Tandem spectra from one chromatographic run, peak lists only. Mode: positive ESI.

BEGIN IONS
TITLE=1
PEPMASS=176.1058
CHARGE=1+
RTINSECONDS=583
135.079 999
176.106 716
134.071 511
82.053 312
95.061 222
94.053 144
136.086 139
93.045 87
153.089 87
161.082 84
136.074 82
108.068 76
122.071 68
137.082 62
120.056 60
149.082 54
83.061 47
110.072 45
END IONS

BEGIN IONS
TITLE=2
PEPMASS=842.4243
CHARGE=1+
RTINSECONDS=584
103.076 999
147.101 269
239.095 134
299.061 97
147.047 85
167.055 67
237.079 58
104.079 47
91.058 47
89.060 45
225.042 44
191.073 43
842.425 36
159.101 35
311.097 33
87.045 32
115.075 32
207.086 32
END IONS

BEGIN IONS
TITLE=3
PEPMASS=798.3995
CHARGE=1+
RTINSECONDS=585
103.076 999
147.101 250
239.095 102
299.061 90
167.055 61
237.079 60
91.058 50
104.079 45
207.086 45
225.042 44
89.060 40
147.047 38
181.071 36
311.098 33
115.075 30
END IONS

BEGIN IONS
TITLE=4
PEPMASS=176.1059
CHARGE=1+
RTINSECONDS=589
135.079 999
176.106 703
134.071 504
82.053 319
95.061 217
94.053 145
136.086 139
161.082 89
108.068 87
93.045 83
153.090 81
136.074 71
122.071 69
120.056 61
137.082 54
149.082 54
83.061 45
110.072 44
END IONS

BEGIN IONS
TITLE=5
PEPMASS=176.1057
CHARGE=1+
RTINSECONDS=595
135.079 999
176.106 658
134.071 514
82.053 339
95.061 227
94.053 160
136.086 151
93.045 90
161.082 88
108.068 84
136.074 80
153.089 78
120.056 63
122.071 62
110.072 57
137.082 53
149.082 49
83.061 44
END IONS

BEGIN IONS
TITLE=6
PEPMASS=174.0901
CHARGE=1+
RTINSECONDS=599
135.079 999
174.090 869
134.071 613
133.064 389
92.037 377
82.053 308
128.143 230
93.045 158
95.061 150
94.053 123
148.087 112
132.056 96
111.056 89
83.061 87
107.061 83
108.068 80
153.089 75
120.056 70
END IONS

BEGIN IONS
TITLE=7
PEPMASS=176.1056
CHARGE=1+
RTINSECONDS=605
135.079 999
176.106 630
134.071 561
82.053 328
95.061 254
94.053 171
136.086 159
135.067 129
93.045 98
108.068 92
161.082 89
136.074 87
153.090 86
122.071 70
120.056 68
149.082 64
137.082 63
110.072 61
END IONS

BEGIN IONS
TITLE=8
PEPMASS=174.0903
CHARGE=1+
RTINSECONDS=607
174.090 999
135.079 933
134.071 653
92.037 439
133.063 411
128.143 266
82.053 253
93.045 179
94.053 148
95.061 142
148.087 128
132.056 122
111.056 103
107.061 94
83.061 93
120.056 82
136.074 76
147.079 75
END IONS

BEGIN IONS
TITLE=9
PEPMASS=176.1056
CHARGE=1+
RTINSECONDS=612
135.079 999
176.106 623
134.071 572
82.053 340
95.061 260
136.086 182
94.053 170
161.082 97
108.068 94
93.045 90
122.071 77
136.074 75
120.056 73
153.089 69
110.072 62
137.082 62
83.061 54
149.082 54
END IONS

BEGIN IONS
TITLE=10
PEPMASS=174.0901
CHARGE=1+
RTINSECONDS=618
174.090 999
135.079 777
134.071 528
92.037 447
133.063 391
128.143 255
82.053 183
93.045 141
94.053 119
132.056 108
148.087 107
95.061 103
111.056 85
147.079 83
136.074 77
107.061 72
83.061 69
106.053 69
END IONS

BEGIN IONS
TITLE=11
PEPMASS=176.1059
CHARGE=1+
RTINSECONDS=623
135.079 999
176.106 682
134.071 531
82.053 366
95.061 264
136.086 171
94.053 161
135.067 138
93.045 106
161.082 105
136.074 90
108.068 89
153.090 81
122.071 81
120.056 69
137.082 60
149.082 59
110.072 59
END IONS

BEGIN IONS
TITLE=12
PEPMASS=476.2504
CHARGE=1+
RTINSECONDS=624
200.237 999
155.070 893
433.206 810
434.211 207
201.243 190
173.083 138
217.110 131
389.186 120
111.045 110
156.076 58
83.050 40
85.077 40
433.153 38
113.001 31
END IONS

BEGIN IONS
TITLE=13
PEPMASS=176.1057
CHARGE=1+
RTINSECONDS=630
135.079 999
176.106 666
134.071 536
82.053 367
95.061 251
136.086 171
94.053 158
135.067 132
93.045 100
136.074 97
108.068 95
161.082 92
153.090 81
122.071 78
120.056 73
149.082 63
110.072 61
137.082 57
END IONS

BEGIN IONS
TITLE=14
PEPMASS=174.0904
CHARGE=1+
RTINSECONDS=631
135.079 999
174.090 967
134.071 643
92.037 412
133.063 404
128.143 394
82.053 264
93.045 170
94.053 155
95.061 140
148.087 121
132.056 104
111.056 93
107.061 89
120.056 81
83.061 80
108.068 79
136.074 75
END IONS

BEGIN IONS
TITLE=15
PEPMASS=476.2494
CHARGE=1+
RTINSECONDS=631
155.070 999
200.237 870
433.206 760
173.081 234
201.244 232
434.218 191
217.110 186
111.046 154
389.187 124
85.077 43
281.189 41
129.056 41
361.860 40
352.358 39
110.073 39
326.280 34
282.078 33
83.050 31
END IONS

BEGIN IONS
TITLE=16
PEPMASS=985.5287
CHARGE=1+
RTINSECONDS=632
103.076 999
147.102 232
309.278 195
89.060 108
95.016 78
147.049 65
87.045 60
104.079 60
133.088 47
225.046 46
91.059 36
299.067 34
END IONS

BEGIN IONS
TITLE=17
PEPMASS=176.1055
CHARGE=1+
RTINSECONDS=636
135.079 999
176.106 586
134.071 550
82.053 278
95.061 209
94.053 158
136.086 143
161.082 85
93.045 83
108.069 82
153.089 79
136.074 75
120.056 69
122.071 61
110.072 56
137.082 54
149.082 54
83.061 44
END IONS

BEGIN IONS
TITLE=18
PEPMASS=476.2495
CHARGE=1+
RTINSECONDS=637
155.070 999
433.206 874
200.240 804
434.210 306
201.241 270
173.083 217
217.111 211
389.187 140
111.045 121
156.075 59
330.732 40
245.308 40
110.072 33
217.092 33
103.077 33
130.160 31
304.709 30
END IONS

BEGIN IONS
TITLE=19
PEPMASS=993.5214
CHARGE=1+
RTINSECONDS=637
103.076 999
147.102 199
89.060 113
133.086 68
147.049 60
104.079 54
95.017 52
225.043 47
87.045 41
91.059 40
299.067 37
117.093 34
END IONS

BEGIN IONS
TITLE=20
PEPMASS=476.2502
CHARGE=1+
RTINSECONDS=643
155.070 999
200.237 966
433.206 794
173.081 290
201.240 211
434.217 180
217.111 179
389.186 128
156.076 105
83.050 56
111.045 43
85.077 42
90.978 36
429.119 33
END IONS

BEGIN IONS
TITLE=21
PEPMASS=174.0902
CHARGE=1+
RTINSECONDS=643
174.090 999
135.079 984
134.071 688
92.037 494
128.143 474
133.063 439
82.053 256
93.045 194
94.053 145
148.087 145
95.061 137
132.056 135
107.061 117
136.074 107
111.056 105
83.061 97
120.056 90
147.079 88
END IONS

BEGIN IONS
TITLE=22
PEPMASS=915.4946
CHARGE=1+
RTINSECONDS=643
103.076 999
147.101 166
89.060 104
95.016 62
147.047 54
104.079 54
225.047 52
91.058 50
133.088 47
299.066 43
87.046 37
END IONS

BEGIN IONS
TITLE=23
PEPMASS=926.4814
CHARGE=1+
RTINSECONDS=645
103.076 999
147.103 209
89.061 112
133.088 67
95.017 66
147.049 58
104.080 50
225.046 47
299.066 43
407.232 37
91.059 34
319.177 31
END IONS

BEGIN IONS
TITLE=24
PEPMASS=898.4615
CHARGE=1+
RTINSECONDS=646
103.076 999
147.104 197
89.060 108
225.046 58
104.080 48
147.049 44
898.462 43
309.284 42
133.087 41
END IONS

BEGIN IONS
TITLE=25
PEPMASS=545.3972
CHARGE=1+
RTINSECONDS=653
200.237 999
270.315 250
201.240 142
271.319 67
END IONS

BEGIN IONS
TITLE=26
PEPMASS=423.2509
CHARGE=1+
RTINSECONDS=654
189.006 999
359.208 876
174.990 842
377.220 747
177.006 545
116.972 361
395.231 345
361.204 340
173.011 333
203.021 330
341.206 317
158.997 285
116.986 272
187.029 255
195.071 248
191.024 242
378.230 235
379.222 214
END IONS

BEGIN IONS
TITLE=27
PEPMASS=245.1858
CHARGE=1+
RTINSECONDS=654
124.087 999
114.092 786
245.186 554
235.895 230
158.117 179
118.968 157
230.890 139
240.874 127
198.221 79
212.879 79
117.960 73
234.900 60
115.095 56
181.043 50
116.972 48
236.896 41
190.048 41
148.087 40
END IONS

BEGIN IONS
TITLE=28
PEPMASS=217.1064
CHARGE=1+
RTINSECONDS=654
155.070 999
173.081 871
217.110 828
111.046 505
153.937 420
129.055 260
83.050 153
101.061 150
172.135 110
156.073 104
135.928 103
89.060 100
199.100 89
171.950 80
174.087 77
117.960 54
126.128 50
127.077 45
END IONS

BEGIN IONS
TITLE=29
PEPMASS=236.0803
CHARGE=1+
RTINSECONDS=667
213.922 999
236.080 884
155.070 598
163.030 296
201.926 238
214.086 212
169.933 204
203.939 187
231.933 181
183.912 167
84.961 136
219.933 129
181.038 117
214.922 93
181.065 81
172.980 79
173.083 70
193.100 67
END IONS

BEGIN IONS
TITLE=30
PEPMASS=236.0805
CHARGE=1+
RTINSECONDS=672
213.922 999
236.080 339
155.070 263
201.926 226
203.938 214
231.933 206
169.933 193
183.912 153
214.086 126
219.933 119
163.028 114
214.927 81
111.046 69
193.100 68
173.083 60
131.976 58
84.961 58
155.977 56
END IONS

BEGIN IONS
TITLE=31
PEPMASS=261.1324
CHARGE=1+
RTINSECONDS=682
155.070 999
261.132 446
237.908 349
173.081 332
149.025 279
224.899 205
256.887 155
156.076 132
111.045 132
83.050 115
113.965 104
84.961 99
129.056 99
255.922 97
226.897 96
155.977 94
114.092 80
131.975 60
END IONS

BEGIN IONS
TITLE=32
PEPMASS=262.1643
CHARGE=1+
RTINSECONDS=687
155.072 999
253.881 838
173.083 380
197.894 360
224.901 339
84.961 281
215.904 255
156.076 245
149.024 148
256.890 144
258.888 119
206.889 113
127.077 111
111.045 110
213.888 101
256.851 97
238.881 96
83.050 90
END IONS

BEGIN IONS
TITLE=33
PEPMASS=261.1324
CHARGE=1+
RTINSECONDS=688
155.070 999
261.132 417
149.023 324
173.081 289
237.908 262
224.899 185
111.045 160
84.961 119
156.075 112
217.111 108
255.923 100
129.056 92
226.898 90
127.076 74
256.854 50
256.889 48
83.050 44
114.093 38
END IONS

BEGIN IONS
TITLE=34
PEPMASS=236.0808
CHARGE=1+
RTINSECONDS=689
213.922 999
203.938 240
201.923 209
236.080 208
169.933 183
183.912 164
231.933 161
155.072 158
219.933 95
214.926 81
173.081 70
111.044 65
163.030 54
193.101 51
214.089 50
185.931 45
174.086 36
84.961 35
END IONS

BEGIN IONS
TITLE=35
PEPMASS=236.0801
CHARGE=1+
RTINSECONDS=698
213.922 999
201.926 259
169.933 221
203.938 210
183.912 191
155.072 185
231.933 177
219.933 114
173.081 107
214.927 78
163.030 61
185.930 61
214.088 50
111.046 49
217.110 43
193.100 40
84.961 39
101.061 37
END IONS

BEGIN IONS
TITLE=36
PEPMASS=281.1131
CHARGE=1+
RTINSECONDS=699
219.076 999
237.087 406
89.060 335
107.071 271
193.100 247
220.083 177
231.903 175
175.053 169
253.885 165
226.897 155
236.882 150
259.898 132
208.886 69
241.886 53
254.889 44
149.072 41
84.961 39
147.056 38
END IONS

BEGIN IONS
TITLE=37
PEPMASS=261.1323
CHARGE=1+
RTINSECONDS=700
155.070 999
261.132 428
173.083 311
149.025 250
237.908 183
111.046 129
84.961 88
156.075 87
83.050 51
224.901 49
255.921 45
129.056 44
114.093 44
89.061 38
127.077 37
101.061 34
217.109 32
113.061 31
END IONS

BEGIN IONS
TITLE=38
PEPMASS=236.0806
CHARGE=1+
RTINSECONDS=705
213.922 999
201.926 249
231.933 225
203.938 217
236.084 202
169.933 169
183.912 168
155.070 151
219.934 100
214.923 87
173.083 84
185.930 59
111.046 55
163.030 54
214.089 47
218.112 31
END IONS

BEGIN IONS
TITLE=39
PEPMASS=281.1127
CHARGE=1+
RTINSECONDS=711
219.076 999
237.087 450
89.060 312
107.071 260
193.097 248
220.083 147
175.053 122
231.902 67
253.885 65
208.886 52
200.203 52
259.897 51
226.896 48
149.025 43
149.072 39
87.045 39
147.056 34
END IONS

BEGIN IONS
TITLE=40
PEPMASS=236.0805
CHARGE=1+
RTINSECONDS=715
213.922 999
236.081 275
201.923 236
203.938 223
155.072 213
169.935 188
231.933 167
219.933 121
173.081 118
183.915 108
163.030 72
214.926 66
185.931 59
214.089 57
193.100 51
186.938 44
84.961 39
156.074 36
END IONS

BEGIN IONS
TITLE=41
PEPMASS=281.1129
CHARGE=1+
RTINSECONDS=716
219.076 999
237.087 360
89.060 264
107.071 251
193.097 211
175.052 135
220.082 133
231.903 111
259.897 56
253.885 53
147.056 51
238.093 45
200.203 42
245.190 41
84.961 34
149.073 33
END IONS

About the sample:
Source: Homo sapiens
Acquired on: Q Exactive
Study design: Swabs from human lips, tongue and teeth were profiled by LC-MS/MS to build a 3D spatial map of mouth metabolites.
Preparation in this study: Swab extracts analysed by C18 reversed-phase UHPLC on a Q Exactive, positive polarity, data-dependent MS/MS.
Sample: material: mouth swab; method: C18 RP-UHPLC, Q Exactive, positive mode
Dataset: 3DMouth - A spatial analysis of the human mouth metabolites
